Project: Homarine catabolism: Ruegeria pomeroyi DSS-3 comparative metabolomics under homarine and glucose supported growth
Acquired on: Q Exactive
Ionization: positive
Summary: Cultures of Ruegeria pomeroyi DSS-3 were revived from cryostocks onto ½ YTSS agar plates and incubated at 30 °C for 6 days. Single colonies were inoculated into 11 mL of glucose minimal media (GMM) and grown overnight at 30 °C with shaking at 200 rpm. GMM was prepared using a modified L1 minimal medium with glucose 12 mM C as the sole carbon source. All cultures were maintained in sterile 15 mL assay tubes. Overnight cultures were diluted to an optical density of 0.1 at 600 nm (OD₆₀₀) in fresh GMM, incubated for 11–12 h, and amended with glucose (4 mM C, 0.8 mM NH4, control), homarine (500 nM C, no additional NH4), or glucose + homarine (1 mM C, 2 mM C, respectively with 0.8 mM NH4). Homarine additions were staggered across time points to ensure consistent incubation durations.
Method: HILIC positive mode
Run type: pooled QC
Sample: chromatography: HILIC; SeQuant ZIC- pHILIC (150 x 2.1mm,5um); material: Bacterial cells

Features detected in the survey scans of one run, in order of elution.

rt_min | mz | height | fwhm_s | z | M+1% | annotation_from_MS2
10.21 | 162.0759 | 1.8e5 | 1 | - | - |
10.21 | 73.0767 | 1.8e5 | 1 | - | - |
10.21 | 103.0869 | 1.5e5 | 1 | - | - |
10.21 | 85.0765 | 1.5e5 | 1 | - | - |
10.25 | 130.0471 | 5.4e5 | 13 | - | - |
10.26 | 87.0922 | 9.4e5 | 1 | - | - |
10.26 | 101.0713 | 6.0e5 | 1 | - | - |
10.26 | 141.0737 | 3.2e5 | 1 | - | - |
10.26 | 103.0870 | 1.5e5 | 1 | - | - |
10.26 | 73.0767 | 1.4e5 | 1 | - | - |
10.26 | 85.0766 | 1.4e5 | 1 | - | - |
10.30 | 87.0922 | 1.8e6 | 1 | - | - |
10.30 | 101.0713 | 1.1e6 | 1 | - | - |
10.30 | 161.0920 | 6.8e5 | 1 | - | - |
10.30 | 141.0737 | 5.8e5 | 1 | - | - |
10.30 | 85.1327 | 4.2e5 | 1 | - | - |
10.30 | 141.1133 | 3.7e5 | 1 | 1 | 6 |
10.30 | 103.0869 | 2.7e5 | 1 | 1 | 3 |
10.30 | 85.0766 | 2.5e5 | 1 | - | - |
10.30 | 89.0714 | 2.4e5 | 1 | - | - |
10.30 | 97.0764 | 2.4e5 | 1 | - | - |
10.30 | 98.0717 | 2.3e5 | 1 | - | - |
10.30 | 126.1026 | 2.0e5 | 1 | - | - |
10.30 | 111.0919 | 2.0e5 | 1 | - | - |
10.30 | 102.0665 | 2.0e5 | 1 | - | - |
10.30 | 73.0766 | 1.9e5 | 1 | - | - |
10.30 | 142.0800 | 1.7e5 | 1 | - | - |
10.30 | 75.0559 | 1.6e5 | 1 | - | - |
10.30 | 143.0813 | 1.5e5 | 1 | - | - |
10.30 | 181.0113 | 1.5e5 | 1 | - | - |
10.30 | 117.0660 | 1.4e5 | 1 | - | - |
10.31 | 120.0656 | 7.5e5 | 11 | 1 | 4 |
10.34 | 158.1175 | 4.8e5 | 12 | - | - |
10.35 | 102.1281 | 5.7e5 | 32 | 1 | 7 |
10.40 | 191.1025 | 5.5e5 | 9 | - | - |
10.41 | 87.0922 | 2.0e6 | 1 | - | - |
10.41 | 101.0713 | 1.3e6 | 1 | - | - |
10.41 | 161.0920 | 5.8e5 | 1 | 1 | 5 |
10.41 | 141.0737 | 4.7e5 | 1 | - | - |
10.41 | 141.1133 | 4.3e5 | 1 | 1 | 5 |
10.41 | 103.0869 | 3.4e5 | 1 | - | - |
10.41 | 85.0766 | 3.0e5 | 1 | - | - |
10.41 | 89.0714 | 2.7e5 | 1 | - | - |
10.41 | 98.0717 | 2.7e5 | 1 | - | - |
10.41 | 97.0764 | 2.5e5 | 1 | - | - |
10.41 | 102.0665 | 2.4e5 | 1 | - | - |
10.41 | 126.1026 | 2.3e5 | 1 | - | - |
10.41 | 111.0919 | 2.2e5 | 1 | - | - |
10.41 | 117.0661 | 2.0e5 | 1 | - | - |
10.41 | 73.0767 | 1.9e5 | 1 | - | - |
10.41 | 117.1024 | 1.8e5 | 1 | - | - |
10.41 | 75.0559 | 1.7e5 | 1 | - | - |
10.41 | 115.0868 | 1.6e5 | 1 | - | - |
10.41 | 99.0920 | 1.4e5 | 1 | - | - |
10.41 | 142.0800 | 1.4e5 | 1 | - | - |
10.48 | 141.0737 | 4.8e5 | 1 | - | - |
10.48 | 87.0922 | 3.9e5 | 1 | - | - |
10.48 | 111.0919 | 2.4e5 | 1 | - | - |
10.48 | 97.0764 | 2.3e5 | 1 | - | - |
10.48 | 126.1026 | 1.7e5 | 1 | - | - |
10.48 | 142.0799 | 1.6e5 | 1 | - | - |
10.48 | 144.0654 | 1.5e5 | 1 | - | - |
10.50 | 87.0922 | 4.5e5 | 1 | - | - |
10.50 | 101.0713 | 3.4e5 | 1 | - | - |
10.51 | 158.1539 | 1.9e5 | 39 | - | - |
10.73 | 141.0736 | 3.0e5 | 1 | - | - |
10.73 | 87.0922 | 1.7e5 | 1 | - | - |
10.75 | 290.1344 | 5.7e5 | 10 | 1 | 13 |
10.83 | 129.0659 | 1.1e6 | 11 | 1 | 6 |
10.99 | 60.0451 | 4.5e5 | 7 | - | - |
10.99 | 191.0401 | 3.3e5 | 13 | - | - |
10.99 | 118.0653 | 3.2e5 | 24 | - | - |
10.99 | 225.0535 | 2.3e5 | 14 | - | - |
11.00 | 151.0476 | 3.5e5 | 11 | 1 | 7 |
11.00 | 169.0582 | 3.1e6 | 12 | - | - | C5H10N2O3 [M+Na]+
11.00 | 114.0915 | 2.5e5 | 121 | - | - |
11.01 | 90.0554 | 1.0e6 | 10 | 1 | 4 |
11.01 | 102.0553 | 2.1e5 | 13 | - | - |
11.01 | 185.0322 | 3.0e5 | 11 | - | - |
11.01 | 132.0541 | 1.9e5 | 11 | - | - |
11.02 | 83.0609 | 1.5e6 | 14 | 1 | 6 |
11.02 | 152.0316 | 1.7e5 | 11 | - | - |
11.03 | 170.0615 | 1.9e5 | 12 | - | - |
11.03 | 147.0762 | 4.6e7 | 12 | - | - |
11.03 | 93.0742 | 3.4e6 | 10 | - | - |
11.03 | 149.0804 | 3.0e5 | 11 | - | - |
11.04 | 130.0498 | 2.8e7 | 12 | 1 | 6 |
11.04 | 171.0762 | 1.9e6 | 11 | 1 | 8 |
11.04 | 101.0713 | 7.8e5 | 11 | 1 | 5 | C4H9N2O+
11.04 | 315.1271 | 1.6e5 | 8 | - | - |
11.05 | 148.0795 | 2.6e6 | 12 | - | - |
11.05 | 85.0482 | 3.3e5 | 12 | - | - |
11.05 | 148.0735 | 3.6e5 | 11 | 1 | 10 |
11.08 | 353.0551 | 1.2e6 | 16 | - | - |
11.09 | 348.0700 | 1.4e5 | 15 | 1 | 13 |
11.11 | 181.1271 | 2.3e5 | 38 | - | - |
11.12 | 148.0602 | 7.1e5 | 1 | - | - |
11.13 | 431.0324 | 1.4e5 | 17 | - | - |
11.15 | 87.0922 | 1.3e6 | 1 | - | - |
11.15 | 141.0736 | 6.0e5 | 1 | - | - |
